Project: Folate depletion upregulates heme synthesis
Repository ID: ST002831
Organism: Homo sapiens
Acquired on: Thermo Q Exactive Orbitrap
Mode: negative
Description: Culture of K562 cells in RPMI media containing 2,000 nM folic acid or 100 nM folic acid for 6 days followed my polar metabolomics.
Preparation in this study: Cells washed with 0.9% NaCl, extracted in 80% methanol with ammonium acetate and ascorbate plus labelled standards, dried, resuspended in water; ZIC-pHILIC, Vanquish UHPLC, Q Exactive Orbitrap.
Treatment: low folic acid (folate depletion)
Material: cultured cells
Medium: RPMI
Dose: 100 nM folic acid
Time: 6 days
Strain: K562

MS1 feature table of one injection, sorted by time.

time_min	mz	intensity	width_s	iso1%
0.16	143.108	2.8e5	8	-
0.21	96.977	1.0e5	11	-
0.23	100.986	2.8e5	8	-
0.33	96.977	1.0e5	6	-
0.36	143.108	3.5e5	17	-
0.46	100.986	3.0e5	24	-
0.48	166.054	4.7e5	5	-
0.48	91.022	1.8e5	48	-
0.51	143.108	3.3e5	8	-
0.53	96.977	1.1e5	26	-
0.63	166.054	4.7e5	12	-
0.71	143.108	3.0e5	9	-
0.78	76.970	3.0e5	26	-
0.78	100.985	2.9e5	20	-
0.83	166.054	4.7e5	11	-
0.94	135.030	2.3e5	21	-
0.94	122.967	1.7e5	49	-
0.99	143.108	3.0e5	16	-
0.99	96.977	1.1e5	24	-
1.13	95.980	1.6e5	56	-
1.17	171.139	2.6e5	20	-
1.17	91.022	1.8e5	22	-
1.20	121.029	1.6e5	20	-
1.24	166.054	5.2e5	26	-
1.35	143.108	3.0e5	15	-
1.50	135.030	2.5e5	90	-
1.59	417.769	9.3e4	6	32
1.59	416.761	8.9e4	5	69
1.59	392.761	8.4e4	9	35
1.59	463.264	7.7e4	7	48
1.60	911.568	7.0e5	11	56
1.60	819.521	6.6e5	9	42
1.60	861.554	6.1e5	13	50
1.60	909.553	6.1e5	11	51
1.60	786.533	5.3e5	13	59
1.60	773.537	4.2e5	11	79
1.60	845.539	3.4e5	9	53
1.60	833.521	2.9e5	13	-
1.60	775.553	2.8e5	13	76
1.60	857.523	2.2e5	11	53
1.60	843.523	2.0e5	9	-
1.60	745.506	1.9e5	11	-
1.60	810.533	1.8e5	13	62
1.60	832.516	1.8e5	11	-
1.60	393.769	1.7e5	7	48
1.60	847.551	1.7e5	9	54
1.60	465.304	1.6e5	9	36
1.60	907.537	1.5e5	11	61
1.60	841.507	1.2e5	9	-
1.60	817.506	1.2e5	9	-
1.60	808.515	1.0e5	11	-
1.60	799.553	9.9e4	11	71
1.60	98.398	8.5e4	9	-
1.60	719.491	8.2e4	9	-
1.60	418.270	8.0e4	5	37
1.60	771.522	8.0e4	9	-
1.60	881.524	8.0e4	9	-
1.60	850.566	7.8e4	13	-
1.64	760.519	4.2e5	13	43
1.64	945.359	4.0e5	9	72
1.64	889.584	3.6e5	13	45
1.64	892.574	2.6e5	13	49
1.64	772.532	2.5e5	15	-
1.64	738.510	2.2e5	15	48
1.64	697.294	2.0e5	6	33
1.64	91.176	1.9e5	22	-
1.64	720.500	1.9e5	15	54
1.64	859.537	1.6e5	13	59
1.64	365.342	1.6e5	10	29
1.64	273.127	1.6e5	11	27
1.64	814.564	1.3e5	13	53
1.64	852.581	1.3e5	15	-
1.64	826.563	1.2e5	13	41
1.64	768.560	1.0e5	15	67
1.64	828.578	8.3e4	11	-
1.64	409.311	8.3e4	7	-
1.64	758.503	8.3e4	9	-
1.64	562.521	8.2e4	9	49
1.66	536.504	6.6e5	10	37
1.66	534.488	3.2e5	9	38
1.66	508.473	1.6e5	10	37
1.66	618.585	1.4e5	11	39
1.68	844.575	7.2e5	17	51
1.68	722.516	6.8e5	15	48
1.68	866.560	6.1e5	13	45
1.68	644.600	5.8e5	10	44
1.68	716.526	5.5e5	22	42
1.68	746.515	5.0e5	15	-
1.68	339.200	4.7e5	13	19
1.68	870.589	4.7e5	13	40
1.68	714.511	3.6e5	15	41
1.68	699.499	3.3e5	22	46
1.68	840.544	3.2e5	17	49
1.68	894.590	2.9e5	13	59
1.68	673.484	2.9e5	23	38
1.68	750.548	2.7e5	17	42
1.68	646.616	2.4e5	13	45
1.68	91.177	2.4e5	9	-
1.68	806.559	2.4e5	24	48
1.68	740.526	2.3e5	13	38
1.68	700.532	2.3e5	28	51
1.68	872.605	1.9e5	19	53
1.68	758.575	1.8e5	19	46
1.68	832.573	1.8e5	15	49
1.68	896.605	1.6e5	15	59
1.68	874.622	1.6e5	22	60
1.68	806.595	1.5e5	24	52
1.68	804.580	1.4e5	26	53
1.68	816.541	1.4e5	13	53
1.68	688.495	1.3e5	13	30
1.68	736.495	1.3e5	15	38
1.68	309.280	1.3e5	10	18
1.68	671.466	1.2e5	16	56
1.68	834.587	1.1e5	24	65
1.68	778.566	1.1e5	15	-
1.68	728.526	1.0e5	15	50
1.68	91.289	1.0e5	24	-
1.68	698.560	1.0e5	10	36
1.68	770.573	9.3e4	17	-
1.68	730.540	9.2e4	13	-
1.68	645.451	8.6e4	15	43
1.68	725.512	8.4e4	15	55
1.68	91.287	8.4e4	19	-
1.68	642.584	8.2e4	9	38
1.68	802.566	8.0e4	11	-
1.68	313.078	7.6e4	13	-
1.70	336.327	1.1e5	11	36
1.71	297.153	4.0e5	11	16
1.71	329.248	1.2e5	13	30
1.71	735.532	8.1e4	19	-
1.71	267.232	7.9e4	11	-
1.73	281.248	7.1e5	14	20
1.73	327.233	1.8e5	10	-
1.73	388.155	8.6e4	14	26
1.75	763.565	6.5e5	32	44
1.75	761.551	1.5e5	19	52
1.75	303.233	1.4e5	15	24
1.75	253.217	1.4e5	16	-
1.75	279.233	9.4e4	16	-
1.75	616.473	8.7e4	33	42
1.78	227.201	3.9e5	14	-
1.78	239.060	2.1e5	18	-
1.78	241.217	2.0e5	14	17
1.78	223.028	1.3e5	18	-
1.78	482.175	9.6e4	10	19
1.80	297.061	7.8e5	8	14
1.80	528.273	9.3e4	13	-
1.80	402.068	7.9e4	26	-
1.82	345.083	5.6e5	9	14
1.82	327.036	3.7e5	11	14
1.82	164.084	1.3e5	11	-
1.82	628.327	1.1e5	15	35
1.82	788.523	1.1e5	11	-
1.84	299.041	5.0e5	9	14
1.84	413.072	4.6e5	9	11
1.84	488.104	1.3e5	9	-
1.84	297.025	1.2e5	10	-
1.84	400.052	1.1e5	9	-
1.84	555.111	1.1e5	10	-
1.86	368.062	6.3e5	15	15
1.86	329.051	6.0e5	12	16
1.86	584.357	5.8e5	19	33
1.86	267.160	4.4e5	7	13
1.86	257.066	2.8e5	9	-
1.86	384.057	2.0e5	26	-
1.86	242.043	1.6e5	6	-
1.86	469.062	1.5e5	7	-
1.86	437.267	1.4e5	14	35
1.86	478.293	1.3e5	16	27
1.86	480.310	1.2e5	17	28
1.86	309.025	9.6e4	12	-
1.86	630.343	9.3e4	19	43
1.86	599.320	9.1e4	17	49
1.86	380.062	9.0e4	23	-
1.86	236.096	8.7e4	6	-
1.86	454.099	8.2e4	15	-
1.86	387.057	8.0e4	14	-
1.86	457.235	7.7e4	17	-
1.88	435.252	1.8e5	21	27
1.88	399.057	1.3e5	12	-
1.88	460.109	1.2e5	9	-
1.88	604.326	9.3e4	16	39
1.88	474.089	9.3e4	9	-
1.88	436.283	7.4e4	14	-
1.89	556.326	7.7e5	17	-
1.89	324.072	4.4e5	16	-
1.89	382.078	4.3e5	12	-
1.89	582.342	4.2e5	17	31
1.89	328.013	2.4e5	8	-
1.89	361.041	2.0e5	10	-
1.89	255.014	1.7e5	13	-
1.89	426.067	1.7e5	12	-
1.89	343.067	1.6e5	15	-
1.89	308.077	1.3e5	16	-
1.89	308.041	1.3e5	27	-
1.89	211.134	1.3e5	9	-
1.89	221.154	1.2e5	14	-
1.89	316.104	1.0e5	10	-
1.89	444.115	1.0e5	8	-
1.89	452.083	9.2e4	13	-
